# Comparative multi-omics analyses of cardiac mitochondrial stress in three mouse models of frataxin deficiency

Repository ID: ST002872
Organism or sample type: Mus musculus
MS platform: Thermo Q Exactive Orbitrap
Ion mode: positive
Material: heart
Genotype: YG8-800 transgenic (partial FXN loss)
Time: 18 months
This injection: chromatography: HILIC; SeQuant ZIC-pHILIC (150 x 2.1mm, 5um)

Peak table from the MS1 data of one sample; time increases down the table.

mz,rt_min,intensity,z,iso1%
167.081,11.57,6.7e4,-,-
112.039,11.57,6.5e4,-,-
345.105,11.57,6.0e4,-,-
207.124,11.57,3.6e4,-,-
332.038,11.59,3.8e5,-,-
117.066,11.59,9.9e4,-,-
339.064,11.59,9.8e4,-,-
575.141,11.59,8.7e4,-,-
152.037,11.59,6.9e4,-,-
637.231,11.59,6.3e4,-,-
153.066,11.59,5.9e4,-,-
124.076,11.59,5.6e4,-,-
457.109,11.59,5.6e4,-,-
214.099,11.61,1.7e5,-,-
101.071,11.61,1.3e5,-,-
167.092,11.61,1.1e5,-,-
125.107,11.61,8.3e4,-,-
213.123,11.61,6.9e4,-,-
246.119,11.61,6.7e4,-,-
248.169,11.61,6.3e4,-,-
488.106,11.61,5.6e4,-,-
120.055,11.61,4.9e4,-,-
319.080,11.61,4.7e4,-,-
360.150,11.61,4.4e4,-,-
557.078,11.61,4.3e4,-,-
172.170,11.61,4.1e4,-,-
274.068,11.63,2.7e5,-,-
144.065,11.63,2.6e5,-,-
296.050,11.63,1.1e5,-,-
274.103,11.63,1.1e5,-,-
291.702,11.63,6.4e4,-,-
306.129,11.63,6.2e4,-,-
208.064,11.63,5.3e4,-,-
305.101,11.63,4.6e4,-,-
370.003,11.63,3.4e4,-,-
447.025,11.63,3.4e4,-,-
309.165,11.63,3.3e4,-,-
232.140,11.65,3.5e5,1,7
137.059,11.65,6.9e4,-,-
349.117,11.65,3.0e4,-,-
253.080,11.65,2.9e4,-,-
131.118,11.65,2.4e4,-,-
442.185,11.67,2.5e5,1,18
132.072,11.67,1.4e5,-,-
319.119,11.67,1.3e5,-,-
102.066,11.67,4.0e4,-,-
98.060,11.67,3.4e4,-,-
70.065,11.67,3.0e4,-,-
201.087,11.67,3.0e4,-,-
108.055,11.67,2.8e4,-,-
318.129,11.67,2.5e4,-,-
94.052,11.67,2.3e4,-,-
204.134,11.69,1.5e5,-,-
288.118,11.69,7.5e4,-,-
421.111,11.69,5.5e4,-,-
812.085,11.69,5.0e4,-,-
520.182,11.69,4.6e4,-,-
303.067,11.69,3.6e4,-,-
403.254,11.69,2.4e4,-,-
511.096,11.71,2.8e5,1,17
790.104,11.71,1.5e5,1,25
271.103,11.71,1.5e5,-,-
254.069,11.71,7.6e4,-,-
326.101,11.71,7.1e4,-,-
273.119,11.71,4.4e4,-,-
308.109,11.71,4.3e4,-,-
115.050,11.71,4.2e4,-,-
436.138,11.71,4.1e4,-,-
149.080,11.71,2.8e4,-,-
308.067,11.71,2.4e4,-,-
250.050,11.74,1.9e5,-,-
285.119,11.74,1.4e5,-,-
333.028,11.74,7.9e4,-,-
637.135,11.74,6.5e4,1,30
291.069,11.74,4.6e4,-,-
431.072,11.74,2.5e4,-,-
157.061,11.76,2.6e5,-,-
74.024,11.76,1.9e5,-,-
156.026,11.76,1.2e5,-,-
175.071,11.76,1.0e5,-,-
289.051,11.76,8.3e4,-,-
105.074,11.76,7.3e4,-,-
311.033,11.76,6.2e4,-,-
281.098,11.76,4.8e4,-,-
291.040,11.76,4.1e4,-,-
160.097,11.76,4.0e4,-,-
133.061,11.76,3.9e4,-,-
263.160,11.76,2.5e4,-,-
147.070,11.76,2.5e4,-,-
212.022,11.76,2.2e4,-,-
208.081,11.76,2.2e4,-,-
212.105,11.78,7.1e4,-,-
267.082,11.78,5.9e4,-,-
308.076,11.78,5.0e4,-,-
135.042,11.78,4.4e4,-,-
522.202,11.78,4.3e4,-,-
184.090,11.78,3.9e4,-,-
92.070,11.78,3.5e4,-,-
561.155,11.78,2.9e4,-,-
136.087,11.78,2.4e4,-,-
306.093,11.80,3.2e5,1,11
318.202,11.80,1.4e5,-,-
311.983,11.80,6.2e4,-,-
134.039,11.80,5.7e4,-,-
527.158,11.80,5.6e4,-,-
328.125,11.80,4.9e4,-,-
270.148,11.80,4.8e4,-,-
290.001,11.80,4.0e4,-,-
197.990,11.80,4.0e4,-,-
218.124,11.80,3.8e4,-,-
277.122,11.80,3.5e4,-,-
193.982,11.80,3.0e4,-,-
291.129,11.80,2.6e4,-,-
76.076,11.80,2.4e4,-,-
288.082,11.80,2.4e4,-,-
275.134,11.82,1.2e5,-,-
156.964,11.82,1.2e5,-,-
247.129,11.82,1.2e5,-,-
219.097,11.82,1.0e5,-,-
408.089,11.82,8.8e4,-,-
249.108,11.82,6.7e4,-,-
255.058,11.82,6.1e4,-,-
262.139,11.82,5.8e4,-,-
236.073,11.82,5.0e4,-,-
328.075,11.82,4.6e4,-,-
113.000,11.82,3.8e4,-,-
233.077,11.82,3.4e4,-,-
234.941,11.82,2.9e4,-,-
160.075,11.84,1.6e5,-,-
190.071,11.84,4.8e4,-,-
233.160,11.84,3.7e4,-,-
191.110,11.84,3.3e4,-,-
173.092,11.84,3.1e4,-,-
154.086,11.84,3.0e4,-,-
88.050,11.84,2.8e4,-,-
290.084,11.84,2.7e4,-,-
113.090,11.84,2.6e4,-,-
147.113,11.84,2.5e4,-,-
227.031,11.84,2.4e4,-,-
190.118,11.86,1.8e5,-,-
297.034,11.86,1.6e5,-,-
199.044,11.86,8.7e4,-,-
177.102,11.86,7.9e4,-,-
332.156,11.86,2.9e4,-,-
199.990,11.86,2.7e4,-,-
157.074,11.86,2.6e4,-,-
336.077,11.86,2.6e4,-,-
163.075,11.86,2.3e4,-,-
256.092,11.88,1.9e5,1,10
144.102,11.88,1.3e5,-,-
205.082,11.88,1.3e5,-,-
319.016,11.88,7.5e4,-,-
271.045,11.88,7.0e4,-,-
212.053,11.88,6.4e4,-,-
203.052,11.88,5.0e4,-,-
169.058,11.88,4.6e4,-,-
319.161,11.88,3.5e4,-,-
136.067,11.88,3.5e4,-,-
216.066,11.88,2.7e4,-,-
269.025,11.88,2.5e4,-,-
261.021,11.88,2.4e4,-,-
105.042,11.90,2.1e5,-,-
276.155,11.90,1.4e5,-,-
261.121,11.90,8.8e4,-,-
187.107,11.90,7.2e4,-,-
165.113,11.90,5.3e4,-,-
405.199,11.90,5.2e4,1,44
232.036,11.90,4.0e4,-,-
289.161,11.90,3.9e4,-,-
181.083,11.90,2.2e4,-,-
151.086,11.92,1.8e5,-,-
260.196,11.92,1.4e5,1,15
128.953,11.92,7.1e4,-,-
205.118,11.92,6.9e4,-,-
393.297,11.92,4.5e4,-,-
263.061,11.92,3.4e4,-,-
170.081,11.92,3.0e4,-,-
146.165,11.92,2.6e4,-,-
247.140,11.95,2.6e5,1,7
290.145,11.95,2.0e5,-,-
181.028,11.95,5.8e4,-,-
198.209,11.95,4.7e4,-,-
157.097,11.95,3.2e4,-,-
345.249,11.95,2.8e4,-,-
241.115,11.95,2.4e4,-,-
216.985,11.97,2.1e5,-,-
304.161,11.97,1.1e5,-,-
326.101,11.97,6.5e4,-,-
284.085,11.97,5.7e4,-,-
542.067,11.97,5.6e4,-,-
332.095,11.97,5.3e4,-,-
185.990,11.97,5.0e4,-,-
272.980,11.97,4.7e4,-,-
238.966,11.97,3.4e4,-,-
315.129,11.97,3.0e4,-,-
470.143,11.99,8.9e4,-,-
335.134,11.99,6.4e4,-,-
541.146,11.99,2.5e4,-,-
410.980,11.99,2.4e4,-,-
150.091,11.99,2.4e4,-,-
164.008,12.01,2.0e5,-,-
132.072,12.01,1.4e5,-,-
358.003,12.01,6.9e4,-,-
190.097,12.01,6.2e4,-,-
268.102,12.01,5.6e4,-,-
280.102,12.01,5.0e4,-,-
165.066,12.01,4.3e4,-,-
274.091,12.01,3.8e4,-,-
284.053,12.01,3.3e4,-,-
164.082,12.01,3.3e4,-,-
220.003,12.01,3.0e4,-,-
130.097,12.01,2.7e4,-,-
142.031,12.01,2.6e4,-,-
156.102,12.01,2.3e4,-,-
154.061,12.01,2.3e4,-,-
262.103,12.03,3.7e5,1,10
388.998,12.03,1.3e5,-,-
252.072,12.03,5.9e4,-,-
305.027,12.03,4.5e4,-,-
322.025,12.03,3.8e4,-,-
173.012,12.03,3.6e4,-,-
426.983,12.03,3.1e4,-,-
319.124,12.03,2.9e4,-,-
183.061,12.03,2.5e4,-,-
412.943,12.03,2.5e4,-,-
283.045,12.05,3.0e5,-,-
336.021,12.05,2.8e5,-,-
455.058,12.05,8.0e4,-,-
205.035,12.05,7.9e4,-,-
277.139,12.05,7.5e4,-,-
530.017,12.05,5.7e4,-,-
477.041,12.05,5.6e4,-,-
302.063,12.05,4.4e4,-,-
298.035,12.05,4.0e4,-,-
176.066,12.05,3.8e4,-,-
282.034,12.05,3.7e4,-,-
421.076,12.05,3.0e4,-,-
242.078,12.07,4.2e5,1,8
475.160,12.07,2.0e5,1,20
508.035,12.07,1.7e5,-,-
260.053,12.07,1.6e5,-,-
353.113,12.07,1.0e5,-,-
561.012,12.07,9.9e4,-,-
470.047,12.07,9.1e4,-,-
406.090,12.07,8.4e4,-,-
527.075,12.07,8.4e4,-,-
390.962,12.07,6.3e4,-,-
509.998,12.07,5.9e4,-,-
375.002,12.07,4.9e4,-,-
320.073,12.07,4.6e4,-,-
680.049,12.07,3.5e4,-,-
374.006,12.07,3.5e4,-,-
368.992,12.07,3.3e4,-,-
176.961,12.07,3.0e4,-,-
702.029,12.07,2.8e4,-,-
306.058,12.07,2.7e4,-,-
224.128,12.07,2.5e4,-,-
190.107,12.09,3.5e5,-,-
367.016,12.09,3.5e5,-,-
144.982,12.09,3.1e5,-,-
191.066,12.09,1.8e5,-,-
146.980,12.09,1.5e5,-,-
186.087,12.09,1.2e5,-,-
486.053,12.09,1.0e5,-,-
250.998,12.09,9.0e4,-,-
539.031,12.09,7.5e4,-,-
517.047,12.09,7.0e4,-,-
473.144,12.09,6.6e4,-,-
353.020,12.09,6.3e4,-,-
276.084,12.09,6.1e4,-,-
235.092,12.09,5.9e4,-,-
116.011,12.09,5.0e4,-,-
210.977,12.09,4.9e4,-,-
253.008,12.09,4.7e4,-,-
223.074,12.09,4.1e4,-,-
155.010,12.09,4.1e4,-,-
368.979,12.09,4.0e4,-,-
405.000,12.09,3.5e4,-,-
380.112,12.09,3.4e4,-,-
156.065,12.09,3.4e4,-,-
174.076,12.09,3.3e4,-,-
480.104,12.09,2.6e4,-,-
228.123,12.09,2.3e4,-,-
257.000,12.11,6.4e4,-,-
247.047,12.11,5.4e4,-,-
376.144,12.11,5.2e4,-,-
147.055,12.11,3.6e4,-,-
224.083,12.11,3.2e4,-,-
591.146,12.11,3.2e4,-,-
231.026,12.11,2.9e4,-,-
771.165,12.11,2.6e4,-,-
420.056,12.11,2.6e4,-,-
229.082,12.11,2.5e4,-,-
123.092,12.11,2.4e4,-,-
259.092,12.11,2.3e4,-,-
269.074,12.14,1.8e5,-,-
255.064,12.14,6.9e4,-,-
267.023,12.14,5.0e4,-,-
187.071,12.14,4.9e4,-,-
472.109,12.14,4.9e4,-,-
701.097,12.14,4.5e4,-,-
219.097,12.14,2.6e4,-,-
285.048,12.14,2.4e4,-,-
450.127,12.16,3.0e5,1,17
384.056,12.16,1.5e5,-,-
381.100,12.16,8.8e4,-,-
467.154,12.16,7.0e4,-,-
209.021,12.16,6.5e4,-,-
582.060,12.16,6.4e4,-,-
508.170,12.16,5.7e4,-,-
191.010,12.16,5.3e4,-,-
111.044,12.16,2.2e4,-,-
353.061,12.18,2.2e5,-,-
406.038,12.18,1.8e5,-,-
176.055,12.18,7.4e4,-,-
261.119,12.18,7.2e4,-,-
375.044,12.18,4.4e4,-,-
622.032,12.18,4.3e4,-,-
497.056,12.18,3.0e4,-,-
184.027,12.20,9.2e4,-,-
600.051,12.20,5.8e4,-,-
337.171,12.20,5.0e4,-,-
771.113,12.20,4.7e4,-,-
198.037,12.20,3.8e4,-,-
222.055,12.20,3.3e4,-,-
315.079,12.20,2.8e4,-,-
227.102,12.20,2.7e4,-,-
445.060,12.22,1.4e5,-,-
216.014,12.22,1.4e5,-,-
315.158,12.22,6.3e4,-,-
564.097,12.22,3.9e4,-,-
237.996,12.22,3.8e4,-,-
339.069,12.22,3.1e4,-,-
309.165,12.22,2.6e4,-,-
136.048,12.22,2.5e4,-,-
249.998,12.22,2.3e4,-,-
234.025,12.24,3.4e5,-,-
250.092,12.24,3.8e4,-,-
315.058,12.24,3.8e4,-,-
423.182,12.24,3.8e4,-,-
159.113,12.24,3.7e4,-,-
325.153,12.24,3.3e4,-,-
71.006,12.24,2.2e4,-,-
661.054,12.26,1.7e5,-,-
634.114,12.26,1.5e5,-,-
536.078,12.26,9.3e4,-,-
559.105,12.26,8.6e4,-,-
872.089,12.26,6.8e4,-,-
519.126,12.26,6.3e4,-,-
780.090,12.26,3.9e4,-,-
383.084,12.26,3.6e4,-,-
641.123,12.26,2.5e4,-,-
468.125,12.26,2.5e4,-,-
213.040,12.28,3.0e5,-,-
850.107,12.28,2.5e5,1,24
290.020,12.28,2.2e5,-,-
342.069,12.28,1.3e5,-,-
285.120,12.28,3.4e4,-,-
196.080,12.28,3.3e4,-,-
347.024,12.28,3.0e4,-,-
84.057,12.28,2.7e4,-,-
405.068,12.28,2.5e4,-,-
257.089,12.30,3.4e5,1,9
205.154,12.30,2.0e5,-,-
195.016,12.30,1.9e5,-,-
194.032,12.30,1.6e5,-,-
293.097,12.30,1.2e5,-,-
213.094,12.30,9.3e4,-,-
71.007,12.30,5.9e4,-,-
343.112,12.30,5.7e4,-,-
405.120,12.30,3.9e4,-,-
963.105,12.30,3.7e4,-,-
123.979,12.30,3.6e4,-,-
165.006,12.30,3.3e4,-,-
516.082,12.30,2.8e4,-,-
141.102,12.30,2.4e4,-,-
133.074,12.32,3.2e5,-,-
132.071,12.32,2.5e5,1,7
132.072,12.32,2.3e5,1,7
132.082,12.32,2.2e5,-,-
343.164,12.32,2.1e5,-,-
132.081,12.32,1.4e5,-,-
458.129,12.32,9.8e4,-,-
132.083,12.32,8.1e4,-,-
163.116,12.32,6.6e4,-,-
122.995,12.32,6.3e4,-,-
194.048,12.32,5.5e4,-,-
183.061,12.32,4.3e4,-,-
208.075,12.32,3.4e4,-,-
251.185,12.32,3.1e4,-,-
456.076,12.32,2.8e4,-,-
684.117,12.32,2.8e4,-,-
150.091,12.32,2.7e4,-,-
166.053,12.32,2.6e4,-,-
639.123,12.34,3.5e5,1,23
510.027,12.34,1.9e5,1,25
569.055,12.34,1.0e5,-,-
389.131,12.34,1.0e5,-,-
752.071,12.34,8.9e4,-,-
347.097,12.34,8.4e4,-,-
